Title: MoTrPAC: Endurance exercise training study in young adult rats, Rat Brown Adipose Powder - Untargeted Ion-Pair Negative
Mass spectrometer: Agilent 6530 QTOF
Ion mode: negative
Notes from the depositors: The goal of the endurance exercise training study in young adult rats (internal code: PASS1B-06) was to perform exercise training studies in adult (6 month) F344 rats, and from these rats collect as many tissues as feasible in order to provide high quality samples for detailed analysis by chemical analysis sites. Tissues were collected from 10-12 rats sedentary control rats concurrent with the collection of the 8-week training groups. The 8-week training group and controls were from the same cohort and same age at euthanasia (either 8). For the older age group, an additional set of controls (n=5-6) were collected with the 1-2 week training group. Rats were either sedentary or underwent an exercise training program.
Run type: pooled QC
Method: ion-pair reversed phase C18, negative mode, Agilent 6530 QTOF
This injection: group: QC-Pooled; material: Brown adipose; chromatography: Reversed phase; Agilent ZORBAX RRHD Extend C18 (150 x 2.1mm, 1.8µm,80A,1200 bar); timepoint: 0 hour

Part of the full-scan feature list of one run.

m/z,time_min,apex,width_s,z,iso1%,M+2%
100.934,2.44,6.2e3,13,-,-,-
487.133,2.44,5.8e3,12,-,-,-
118.929,2.44,4.5e3,14,-,-,-
478.143,2.44,3.8e3,11,-,-,-
388.052,2.44,3.8e3,24,-,-,-
131.946,2.44,3.2e3,12,-,-,-
430.079,2.44,2.7e3,8,-,-,-
436.093,2.44,2.2e3,13,-,-,-
649.195,2.44,2.1e3,11,-,-,-
705.136,2.44,1.9e3,22,-,-,-
359.004,2.46,9.9e3,9,1,21,-
325.065,2.46,7.6e3,15,-,-,-
370.080,2.46,6.8e3,24,-,-,-
534.085,2.46,3.4e3,11,-,-,-
634.064,2.46,3.0e3,9,-,-,-
546.042,2.46,2.8e3,10,-,-,-
560.148,2.46,2.2e3,6,-,-,-
352.012,2.46,2.1e3,23,-,-,-
452.084,2.48,5.0e3,27,-,-,-
552.061,2.48,3.7e3,11,-,-,-
401.052,2.48,3.5e3,11,-,-,-
476.076,2.48,2.6e3,29,-,-,-
464.038,2.48,2.5e3,23,-,-,-
416.016,2.48,2.5e3,7,-,-,-
443.002,2.48,2.4e3,6,-,-,-
472.056,2.48,2.3e3,20,-,-,-
134.048,2.48,2.3e3,6,-,-,-
610.070,2.48,2.3e3,6,-,-,-
506.021,2.48,2.2e3,8,-,-,-
382.982,2.48,2.2e3,8,-,-,-
467.952,2.48,2.0e3,6,-,-,-
441.007,2.49,4.3e3,7,-,-,-
628.046,2.49,2.3e3,15,-,-,-
407.067,2.49,2.2e3,5,-,-,-
523.006,2.49,2.2e3,8,-,-,-
455.997,2.49,2.0e3,14,-,-,-
588.025,2.49,2.0e3,10,-,-,-
716.065,2.49,2.0e3,8,-,-,-
494.072,2.51,2.6e3,6,-,-,-
549.957,2.51,2.1e3,10,-,-,-
540.105,2.51,2.0e3,13,-,-,-
528.070,2.51,2.0e3,9,-,-,-
216.854,2.53,9.1e3,74,-,-,-
394.962,2.53,2.4e3,34,-,-,-
249.980,2.53,2.3e3,15,-,-,-
387.027,2.53,2.2e3,18,-,-,-
620.999,2.53,2.0e3,16,-,-,-
299.006,2.54,1.0e4,20,-,-,-
141.017,2.54,9.3e3,21,-,-,-
158.939,2.54,6.4e3,21,-,-,-
576.940,2.54,3.2e3,18,-,-,-
206.011,2.54,2.8e3,12,-,-,-
562.985,2.54,2.7e3,13,-,-,-
318.974,2.54,2.2e3,24,-,-,-
452.919,2.54,2.0e3,14,-,-,-
616.935,2.54,1.9e3,7,-,-,-
398.982,2.56,6.2e3,68,1,22,-
480.986,2.56,6.2e3,18,-,-,-
556.971,2.56,5.8e3,18,1,30,53
392.965,2.56,5.1e3,26,-,-,-
316.979,2.56,5.1e3,26,-,-,-
456.996,2.56,4.5e3,19,-,-,-
538.998,2.56,3.6e3,17,-,-,-
598.957,2.56,2.8e3,26,1,34,-
505.002,2.56,2.7e3,18,-,-,-
267.936,2.56,2.3e3,16,-,-,-
474.968,2.58,5.6e3,20,1,30,56
236.972,2.58,4.7e3,27,-,-,-
429.950,2.58,2.4e3,17,-,-,-
396.876,2.58,2.3e3,20,-,-,-
534.921,2.58,2.1e3,24,-,-,-
381.009,2.59,7.5e3,20,1,19,-
374.993,2.59,6.2e3,18,-,-,-
498.983,2.59,3.9e3,17,-,-,-
574.948,2.59,3.4e3,14,-,-,-
511.952,2.59,2.6e3,14,-,-,-
482.981,2.59,2.4e3,10,-,-,-
545.012,2.59,2.4e3,9,-,-,-
656.952,2.59,2.3e3,16,-,-,-
436.949,2.59,2.0e3,23,-,-,-
532.927,2.59,2.0e3,24,-,-,-
463.012,2.61,5.6e3,18,1,21,-
580.986,2.61,2.7e3,13,-,-,-
482.982,2.61,2.6e3,26,-,-,-
422.998,2.63,4.8e3,18,-,-,-
232.870,2.63,3.7e3,18,-,-,-
217.854,2.63,3.0e3,52,-,-,-
400.979,2.63,2.6e3,29,-,-,-
510.936,2.63,2.3e3,23,-,-,-
370.920,2.63,2.0e3,25,-,-,-
982.993,2.64,9.7e3,4,-,-,-
1079.941,2.64,5.6e3,5,-,-,-
1035.934,2.64,4.8e3,5,-,-,-
1155.977,2.64,3.9e3,3,-,-,-
638.974,2.64,3.6e3,15,-,-,-
966.001,2.64,3.1e3,3,-,-,-
529.923,2.64,2.6e3,16,-,-,-
412.934,2.64,2.3e3,21,-,-,-
554.872,2.64,1.9e3,17,-,-,-
378.903,2.64,1.9e3,10,-,-,-
518.950,2.66,2.3e3,17,-,-,-
291.989,2.68,3.3e3,16,-,-,-
674.943,2.68,2.4e3,14,-,-,-
592.939,2.68,2.3e3,21,-,-,-
440.969,2.68,2.3e3,18,-,-,-
434.950,2.69,3.4e3,24,-,-,-
416.979,2.69,3.1e3,17,-,-,-
296.901,2.69,2.4e3,9,-,-,-
358.948,2.72,2.0e3,10,-,-,-
378.906,2.72,2.0e3,11,-,-,-
314.873,2.74,2.2e3,18,-,-,-
358.944,2.77,2.4e3,10,-,-,-
276.942,2.82,2.6e3,14,-,-,-
287.050,2.94,2.7e3,11,-,-,-
196.029,2.96,4.5e3,5,-,-,-
369.053,2.97,2.1e3,11,-,-,-
129.061,2.99,6.5e3,10,-,-,-
305.022,2.99,4.4e3,11,-,-,-
327.005,3.01,2.3e3,11,-,-,-
494.937,3.12,2.1e3,35,-,-,-
207.045,3.16,5.8e3,5,-,-,-
436.948,3.17,2.1e3,27,-,-,-
510.936,3.17,1.9e3,29,-,-,-
522.970,3.17,1.9e3,45,-,-,-
334.978,3.19,2.3e3,29,-,-,-
410.938,3.26,2.8e3,32,-,-,-
534.926,3.29,2.4e3,31,-,-,-
814.161,3.31,3.2e3,15,1,49,-
505.000,3.31,2.9e3,37,-,-,-
476.962,3.31,2.4e3,45,-,-,-
534.920,3.31,2.1e3,22,-,-,-
340.995,3.34,3.7e3,34,-,-,-
440.968,3.34,2.3e3,38,-,-,-
412.933,3.34,2.0e3,37,-,-,-
368.922,3.37,1.9e3,36,-,-,-
516.955,3.39,4.1e3,31,1,36,-
529.923,3.39,2.6e3,35,-,-,-
249.979,3.41,3.2e3,26,-,-,-
352.947,3.41,2.0e3,28,-,-,-
558.961,3.41,2.0e3,27,-,-,-
435.965,3.42,2.5e3,30,-,-,-
576.937,3.42,2.2e3,37,-,-,-
429.949,3.46,3.0e3,30,-,-,-
267.935,3.51,2.9e3,35,-,-,-
365.919,3.52,3.3e3,29,-,-,-
117.929,3.56,3.7e3,14,-,-,-
383.014,3.56,3.2e3,13,-,-,-
445.032,3.56,3.0e3,11,1,28,-
349.077,3.57,8.1e3,11,1,18,-
425.063,3.57,6.8e3,11,1,20,-
440.028,3.57,4.3e3,12,-,-,-
431.080,3.57,2.1e3,13,-,-,-
633.123,3.57,2.0e3,11,-,-,-
557.136,3.59,3.9e3,9,1,42,-
507.066,3.59,3.9e3,11,-,-,-
511.952,3.59,2.2e3,37,-,-,-
588.067,3.59,2.0e3,9,-,-,-
475.993,3.59,2.0e3,12,-,-,-
443.035,3.62,6.7e3,11,-,-,-
406.991,3.62,3.2e3,11,-,-,-
385.010,3.62,2.6e3,14,-,-,-
291.989,3.64,6.5e3,28,-,-,-
347.946,3.64,2.8e3,26,-,-,-
134.895,3.64,2.3e3,20,-,-,-
591.073,3.64,2.2e3,9,1,34,-
447.921,3.64,2.1e3,40,-,-,-
465.016,3.66,2.6e3,12,-,-,-
482.983,3.66,2.2e3,14,-,-,-
118.928,3.66,2.0e3,11,-,-,-
525.038,3.66,1.9e3,11,-,-,-
436.109,3.69,5.8e3,5,-,-,-
351.019,3.72,2.8e3,9,-,-,-
320.097,3.74,4.4e3,9,-,-,-
250.987,3.76,2.5e3,6,-,-,-
678.064,3.76,2.0e3,7,1,23,-
516.049,3.76,2.0e3,11,-,-,-
366.999,3.77,7.5e3,12,1,30,17
215.961,3.77,5.9e3,6,1,22,-
132.924,3.77,5.7e3,7,-,-,-
346.011,3.77,5.6e3,10,1,38,-
151.063,3.77,5.2e3,11,-,-,-
201.981,3.77,3.6e3,6,-,-,-
227.961,3.77,2.5e3,6,-,-,-
100.933,3.77,2.2e3,11,-,-,-
500.080,3.77,2.0e3,9,-,-,-
102.056,3.79,5.1e3,9,-,-,-
353.028,3.79,3.9e3,12,-,-,-
115.921,3.79,3.6e3,7,-,-,-
515.045,3.79,3.2e3,10,-,-,-
336.063,3.79,2.0e3,9,-,-,-
316.084,3.81,2.8e3,10,-,-,-
128.036,3.81,2.5e3,10,-,-,-
349.019,3.82,5.8e3,10,-,-,-
371.001,3.82,3.3e3,10,-,-,-
337.063,3.82,3.3e3,10,-,-,-
537.028,3.82,2.3e3,11,-,-,-
522.063,3.82,1.9e3,7,-,-,-
440.028,3.86,2.7e3,5,-,-,-
443.035,3.86,2.0e3,7,-,-,-
216.854,3.87,4.1e3,27,-,-,-
